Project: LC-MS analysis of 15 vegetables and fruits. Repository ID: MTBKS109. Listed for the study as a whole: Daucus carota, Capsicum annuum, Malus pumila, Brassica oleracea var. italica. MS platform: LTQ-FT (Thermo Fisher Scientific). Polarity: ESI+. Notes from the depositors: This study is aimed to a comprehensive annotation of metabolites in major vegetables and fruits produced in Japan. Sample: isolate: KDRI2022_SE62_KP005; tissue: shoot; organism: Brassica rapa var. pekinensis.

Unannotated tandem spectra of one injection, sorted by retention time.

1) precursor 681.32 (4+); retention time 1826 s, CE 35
584.17 <6%>  633.10 <11%>  648.33 <6%>  651.40 <5%>  655.71 <13%>  658.36 <7%>  662.71 <100%>  663.93 <7%>  666.05 <7%>  668.00 <19%>  672.54 <31%>  723.51 <8%>  734.15 <5%>  763.29 <6%>  792.30 <10%>  814.30 <5%>  819.98 <10%>  825.97 <15%>  836.07 <9%>  843.51 <14%>  849.58 <95%>

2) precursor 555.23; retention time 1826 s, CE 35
170.05 <28%>  197.06 <13%>  197.99 <23%>  316.23 <13%>  341.15 <9%>  375.39 <21%>  376.10 <74%>  387.18 <9%>  393.21 <100%>  435.11 <5%>  436.17 <10%>  473.49 <10%>  482.69 <12%>  537.20 <73%>  538.26 <5%>  546.37 <5%>

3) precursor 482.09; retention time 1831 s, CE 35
277.02 <7%>  319.15 <100%>  320.11 <28%>  464.08 <10%>

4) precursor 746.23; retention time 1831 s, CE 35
260.96 <100%>  286.93 <7%>  310.93 <5%>  370.78 <12%>  388.96 <5%>  397.11 <9%>  406.73 <9%>  414.90 <8%>  450.81 <21%>  516.88 <5%>  535.46 <6%>  545.09 <8%>  580.66 <9%>  656.70 <8%>  674.52 <9%>  693.07 <6%>  710.29 <14%>  717.67 <9%>

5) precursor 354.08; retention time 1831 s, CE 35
176.88 <9%>  178.05 <7%>  207.86 <8%>  208.91 <12%>  224.97 <70%>  225.97 <100%>  279.19 <5%>  280.06 <14%>  337.19 <5%>

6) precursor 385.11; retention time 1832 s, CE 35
145.88 <5%>  146.92 <7%>  223.00 <55%>  224.04 <100%>  353.12 <8%>  368.10 <10%>

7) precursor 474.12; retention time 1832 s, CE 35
191.03 <15%>  197.14 <7%>  223.05 <7%>  227.20 <8%>  246.09 <8%>  247.12 <10%>  266.16 <6%>  298.33 <8%>  299.02 <6%>  312.07 <100%>  325.19 <13%>  327.02 <17%>  345.07 <15%>  353.93 <29%>  357.05 <9%>  358.03 <6%>  384.00 <10%>  385.31 <10%>  398.77 <6%>  413.62 <6%>  436.06 <8%>  438.19 <31%>  448.52 <12%>  455.33 <25%>  456.13 <33%>  457.46 <11%>  461.09 <7%>  464.70 <20%>

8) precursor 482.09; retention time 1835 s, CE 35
277.11 <5%>  284.17 <7%>  319.14 <100%>  320.15 <28%>  464.27 <6%>  472.63 <8%>

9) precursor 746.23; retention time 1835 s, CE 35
260.99 <100%>  287.05 <8%>  310.96 <8%>  370.80 <8%>  388.95 <15%>  397.10 <5%>  406.01 <4%>  406.76 <4%>  450.87 <19%>  562.83 <4%>  657.18 <5%>  674.90 <7%>  708.46 <5%>  710.33 <7%>  727.87 <7%>

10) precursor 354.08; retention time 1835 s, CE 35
176.94 <7%>  178.03 <5%>  207.83 <9%>  208.87 <12%>  224.92 <68%>  225.95 <100%>  279.97 <15%>  337.07 <6%>

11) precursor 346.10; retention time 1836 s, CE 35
121.83 <35%>  180.94 <4%>  183.00 <4%>  184.02 <22%>  185.08 <4%>  212.97 <16%>  225.06 <100%>  327.47 <4%>  328.22 <4%>  337.16 <6%>

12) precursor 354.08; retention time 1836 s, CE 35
209.93 <10%>  224.93 <9%>  226.84 <100%>  281.01 <9%>

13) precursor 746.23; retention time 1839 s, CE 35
260.90 <100%>  310.95 <9%>  370.90 <9%>  388.96 <9%>  396.70 <11%>  406.58 <8%>  414.86 <5%>  433.03 <5%>  450.82 <14%>  692.77 <8%>  710.04 <8%>  710.76 <6%>  727.72 <5%>

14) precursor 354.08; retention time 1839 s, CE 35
176.95 <7%>  177.93 <5%>  207.79 <8%>  208.95 <11%>  224.98 <72%>  225.96 <100%>  280.05 <12%>  337.17 <5%>

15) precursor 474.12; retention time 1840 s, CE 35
212.01 <6%>  215.12 <18%>  216.26 <9%>  246.06 <11%>  248.19 <6%>  293.28 <9%>  311.04 <7%>  312.03 <100%>  325.18 <6%>  327.13 <9%>  341.96 <5%>  344.97 <12%>  352.74 <5%>  354.12 <12%>  360.17 <5%>  385.05 <6%>  408.27 <8%>  420.33 <6%>  428.28 <5%>  438.15 <10%>  455.90 <42%>  457.30 <5%>  465.47 <20%>  466.22 <6%>  467.38 <6%>  473.73 <4%>

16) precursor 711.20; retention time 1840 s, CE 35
274.13 <20%>  284.19 <37%>  305.22 <16%>  395.29 <20%>  511.27 <27%>  514.36 <27%>  519.26 <14%>  527.77 <10%>  540.20 <57%>  548.93 <58%>  549.55 <59%>  574.38 <59%>  576.39 <80%>  582.18 <43%>  633.37 <21%>  635.92 <15%>  646.72 <15%>  662.63 <8%>  665.27 <22%>  692.30 <100%>  693.40 <74%>  700.10 <33%>

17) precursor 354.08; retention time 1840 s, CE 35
176.98 <5%>  179.01 <4%>  209.88 <11%>  224.98 <9%>  226.05 <9%>  226.93 <100%>  281.04 <10%>

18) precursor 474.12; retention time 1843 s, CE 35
190.95 <4%>  215.01 <9%>  222.98 <4%>  229.12 <4%>  293.19 <7%>  312.08 <100%>  325.10 <11%>  327.26 <4%>  343.28 <13%>  353.97 <19%>  359.15 <5%>  360.22 <4%>  438.10 <20%>  455.55 <13%>  456.28 <26%>  461.86 <4%>  465.43 <4%>  466.31 <5%>  468.20 <4%>

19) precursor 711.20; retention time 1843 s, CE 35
265.38 <11%>  337.43 <12%>  346.88 <34%>  353.04 <52%>  370.79 <17%>  387.19 <11%>  399.35 <10%>  403.12 <22%>  416.43 <14%>  451.19 <17%>  478.55 <19%>  491.10 <17%>  548.42 <10%>  549.15 <58%>  552.63 <17%>  578.28 <68%>  582.15 <16%>  600.59 <16%>  623.47 <50%>  644.81 <25%>  646.20 <14%>  653.02 <56%>  654.45 <69%>  666.00 <10%>  669.16 <50%>  673.13 <48%>  692.38 <38%>  693.29 <100%>

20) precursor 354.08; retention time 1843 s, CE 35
179.04 <4%>  209.77 <13%>  224.98 <10%>  226.04 <7%>  226.96 <100%>  280.97 <11%>  338.00 <6%>

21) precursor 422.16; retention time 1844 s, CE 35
186.07 <13%>  219.95 <10%>  242.99 <100%>  260.07 <11%>  275.17 <23%>  290.21 <10%>  299.32 <12%>  300.40 <15%>  308.66 <22%>  335.76 <30%>  359.18 <22%>  360.15 <15%>  362.04 <28%>  364.73 <15%>  374.23 <39%>  377.15 <47%>  379.36 <21%>  386.29 <14%>  387.13 <10%>  389.50 <21%>  392.15 <26%>  397.86 <18%>  404.18 <31%>  404.97 <38%>  410.24 <13%>  412.51 <35%>  413.35 <14%>  416.24 <58%>

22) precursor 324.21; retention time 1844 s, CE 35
212.09 <4%>  230.11 <18%>  242.07 <10%>  259.99 <6%>  268.14 <100%>  278.06 <7%>

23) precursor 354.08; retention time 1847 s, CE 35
177.03 <7%>  207.86 <11%>  224.92 <100%>  278.97 <11%>

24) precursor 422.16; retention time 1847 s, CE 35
168.97 <11%>  212.11 <11%>  219.93 <5%>  242.96 <100%>  254.03 <5%>  260.02 <8%>  261.04 <6%>  274.97 <25%>  333.02 <19%>  335.56 <5%>  340.10 <4%>  344.40 <5%>  362.86 <5%>  364.84 <5%>  370.83 <6%>  374.14 <6%>  375.41 <4%>  377.07 <16%>  384.08 <11%>  386.56 <16%>  393.93 <20%>  400.30 <5%>  403.25 <5%>  404.09 <41%>  405.13 <9%>  409.49 <14%>  413.52 <26%>

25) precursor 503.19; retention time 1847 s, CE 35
324.07 <100%>  390.06 <8%>

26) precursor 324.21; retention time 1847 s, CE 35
230.08 <25%>  242.00 <12%>  260.01 <8%>  268.11 <100%>  277.95 <10%>

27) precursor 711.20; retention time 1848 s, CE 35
360.96 <10%>  371.76 <11%>  431.03 <23%>  453.09 <23%>  500.04 <20%>  539.36 <10%>  540.90 <10%>  549.15 <99%>  563.07 <22%>  577.21 <10%>  595.46 <13%>  635.71 <77%>  637.06 <13%>  646.31 <13%>  647.19 <20%>  653.40 <10%>  656.06 <43%>  657.53 <12%>  658.66 <13%>  664.57 <48%>  666.37 <20%>  673.10 <33%>  674.31 <68%>  675.55 <17%>  679.99 <59%>  683.15 <9%>  684.79 <25%>  692.60 <100%>

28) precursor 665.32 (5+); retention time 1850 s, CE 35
391.27 <35%>  490.32 <52%>  614.96 <28%>  619.32 <24%>  632.88 <41%>  651.10 <23%>  653.11 <31%>  654.69 <100%>  672.51 <26%>  676.31 <16%>  695.75 <20%>  700.35 <30%>  704.73 <100%>  709.16 <50%>  723.45 <17%>  729.52 <32%>  733.96 <82%>  759.27 <72%>  777.44 <16%>  780.14 <22%>  786.24 <17%>  792.13 <15%>  819.82 <27%>  825.79 <21%>  849.57 <61%>  883.18 <44%>  939.22 <27%>  945.35 <44%>

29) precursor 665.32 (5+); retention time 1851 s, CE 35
391.21 <38%>  490.30 <27%>  619.45 <15%>  632.92 <51%>  651.25 <20%>  653.37 <19%>  654.75 <100%>  672.52 <17%>  676.36 <18%>  700.38 <21%>  704.81 <88%>  709.18 <25%>  725.02 <19%>  729.67 <32%>  734.06 <73%>  759.31 <56%>  763.05 <14%>  777.32 <12%>  786.29 <14%>  792.28 <15%>  819.88 <17%>  825.92 <20%>  843.65 <16%>  849.66 <60%>  883.25 <24%>  902.32 <12%>  939.28 <22%>  945.33 <31%>

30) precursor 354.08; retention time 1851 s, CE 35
176.95 <6%>  207.90 <12%>  224.94 <100%>  278.99 <9%>

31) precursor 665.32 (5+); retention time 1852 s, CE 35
391.26 <39%>  490.30 <32%>  614.78 <13%>  619.31 <15%>  632.94 <43%>  651.34 <26%>  653.23 <14%>  654.74 <100%>  672.45 <14%>  676.41 <16%>  700.33 <16%>  704.87 <100%>  709.34 <42%>  729.54 <23%>  734.06 <95%>  759.35 <50%>  777.32 <12%>  783.67 <13%>  786.22 <15%>  825.90 <12%>  836.16 <12%>  843.61 <13%>  849.67 <52%>  883.33 <32%>  902.21 <14%>  939.26 <22%>  939.91 <16%>  945.47 <43%>

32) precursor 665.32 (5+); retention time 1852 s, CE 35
391.15 <40%>  490.26 <47%>  615.28 <17%>  619.39 <29%>  632.87 <43%>  637.27 <21%>  651.05 <19%>  654.55 <100%>  667.96 <16%>  676.50 <20%>  700.20 <33%>  704.63 <86%>  709.11 <25%>  723.34 <16%>  729.36 <22%>  733.92 <64%>  759.16 <75%>  777.50 <17%>  785.98 <14%>  792.13 <18%>  819.92 <22%>  825.80 <20%>  835.96 <19%>  849.50 <52%>  883.32 <20%>  902.04 <21%>  939.08 <36%>  945.15 <22%>

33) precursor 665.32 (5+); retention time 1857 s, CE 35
391.21 <37%>  490.44 <33%>  619.42 <14%>  632.89 <57%>  637.45 <17%>  651.28 <22%>  653.29 <23%>  654.67 <100%>  672.55 <12%>  676.28 <17%>  700.32 <26%>  704.81 <80%>  709.24 <33%>  729.47 <28%>  734.05 <68%>  759.32 <54%>  777.48 <15%>  813.93 <16%>  819.99 <19%>  825.90 <29%>  836.30 <12%>  843.77 <13%>  849.55 <63%>  883.25 <22%>  902.13 <15%>  933.27 <12%>  939.30 <23%>  945.40 <38%>

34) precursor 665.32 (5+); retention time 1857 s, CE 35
391.22 <32%>  490.29 <32%>  619.41 <9%>  633.09 <27%>  637.56 <14%>  649.50 <10%>  651.30 <21%>  652.90 <8%>  653.93 <18%>  654.75 <100%>  672.62 <10%>  676.34 <10%>  700.29 <27%>  704.86 <91%>  709.30 <32%>  723.30 <12%>  724.95 <8%>  729.55 <18%>  734.10 <69%>  759.37 <54%>  786.28 <11%>  820.07 <10%>  825.96 <10%>  836.22 <11%>  849.56 <49%>  883.21 <31%>  939.36 <20%>  945.40 <25%>

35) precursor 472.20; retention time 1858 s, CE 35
139.95 <4%>  145.86 <34%>  169.96 <10%>  284.06 <7%>  292.11 <44%>  302.04 <18%>  310.11 <100%>  453.18 <8%>  454.23 <7%>

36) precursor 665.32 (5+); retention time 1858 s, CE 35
290.23 <11%>  391.25 <45%>  490.39 <36%>  614.83 <16%>  619.36 <21%>  633.00 <32%>  651.22 <20%>  653.14 <21%>  654.17 <28%>  654.85 <100%>  658.15 <14%>  672.63 <19%>  676.34 <19%>  700.41 <20%>  705.00 <85%>  709.36 <48%>  723.73 <18%>  729.61 <37%>  734.11 <89%>  758.86 <33%>  759.60 <38%>  786.33 <15%>  843.72 <18%>  849.62 <87%>  883.49 <31%>  902.19 <12%>  939.47 <26%>  945.43 <46%>

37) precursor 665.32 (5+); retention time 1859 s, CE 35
391.28 <30%>  490.47 <31%>  585.05 <19%>  615.28 <19%>  619.47 <18%>  620.85 <17%>  628.33 <17%>  632.98 <46%>  637.39 <38%>  646.90 <31%>  653.07 <52%>  654.69 <76%>  672.26 <34%>  704.68 <53%>  733.89 <54%>  742.35 <19%>  759.23 <100%>  777.19 <15%>  778.98 <17%>  783.66 <24%>  819.83 <16%>  825.99 <19%>  849.37 <63%>  871.31 <14%>  883.15 <29%>  933.32 <22%>  939.32 <25%>  945.11 <58%>

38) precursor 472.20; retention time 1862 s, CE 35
145.95 <38%>  151.98 <4%>  169.91 <8%>  284.08 <7%>  292.12 <40%>  302.07 <17%>  303.06 <8%>  310.08 <100%>  320.07 <4%>  453.21 <9%>  454.21 <6%>

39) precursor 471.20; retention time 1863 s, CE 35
133.92 <6%>  139.81 <22%>  145.87 <18%>  151.96 <16%>  157.95 <15%>  169.95 <36%>  266.08 <14%>  284.05 <40%>  292.14 <15%>  302.03 <100%>  310.23 <39%>  319.90 <17%>  435.28 <15%>  453.19 <56%>

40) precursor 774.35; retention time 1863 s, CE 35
344.12 <100%>  415.28 <12%>  473.26 <5%>  581.02 <4%>  609.15 <29%>  627.33 <39%>  755.58 <6%>  756.43 <6%>

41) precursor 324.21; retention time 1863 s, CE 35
230.10 <17%>  242.09 <8%>  259.92 <6%>  268.09 <100%>  278.07 <7%>

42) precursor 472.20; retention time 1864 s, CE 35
145.88 <46%>  146.95 <12%>  158.05 <4%>  292.17 <44%>  293.22 <28%>  303.41 <7%>  310.15 <69%>  311.10 <100%>  312.15 <9%>  322.13 <4%>  455.35 <13%>

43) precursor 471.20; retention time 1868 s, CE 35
139.94 <24%>  145.93 <6%>  151.92 <22%>  158.02 <19%>  169.99 <44%>  242.04 <5%>  265.98 <11%>  284.01 <47%>  292.14 <7%>  302.03 <100%>  310.19 <22%>  320.02 <17%>  435.26 <16%>  453.21 <58%>  461.95 <5%>

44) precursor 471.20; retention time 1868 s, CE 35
139.85 <7%>  145.93 <42%>  151.95 <7%>  157.94 <5%>  170.03 <14%>  171.01 <5%>  284.01 <12%>  285.06 <4%>  292.21 <39%>  302.05 <30%>  303.14 <9%>  310.17 <100%>  319.97 <6%>  453.18 <14%>  454.26 <15%>

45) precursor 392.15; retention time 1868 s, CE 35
148.98 <5%>  245.03 <100%>  263.06 <16%>  317.14 <6%>

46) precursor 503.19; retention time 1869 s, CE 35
324.04 <100%>  390.03 <6%>  485.31 <5%>

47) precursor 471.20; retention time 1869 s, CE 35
145.93 <32%>  146.89 <9%>  169.95 <5%>  172.00 <4%>  292.10 <19%>  293.13 <33%>  294.23 <6%>  302.03 <5%>  303.37 <13%>  304.14 <6%>  310.15 <52%>  311.07 <100%>  326.11 <10%>  455.15 <22%>

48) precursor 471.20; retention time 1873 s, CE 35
133.95 <5%>  139.91 <27%>  145.95 <23%>  152.00 <19%>  158.04 <18%>  170.01 <43%>  266.00 <12%>  284.08 <44%>  292.21 <27%>  302.01 <100%>  310.20 <57%>  319.94 <17%>  435.25 <18%>  453.16 <71%>  461.71 <7%>  462.61 <17%>

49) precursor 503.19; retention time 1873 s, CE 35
324.09 <100%>  390.20 <6%>

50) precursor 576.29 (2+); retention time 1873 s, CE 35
412.23 <12%>  480.10 <5%>  551.22 <10%>  558.59 <9%>  567.39 <100%>  584.31 <5%>  655.40 <5%>  823.39 <10%>  924.42 <8%>

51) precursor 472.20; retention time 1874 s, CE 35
145.98 <53%>  146.96 <14%>  247.16 <4%>  292.14 <26%>  293.21 <31%>  310.13 <70%>  311.14 <100%>  312.25 <11%>  326.13 <9%>  427.05 <6%>  455.14 <9%>
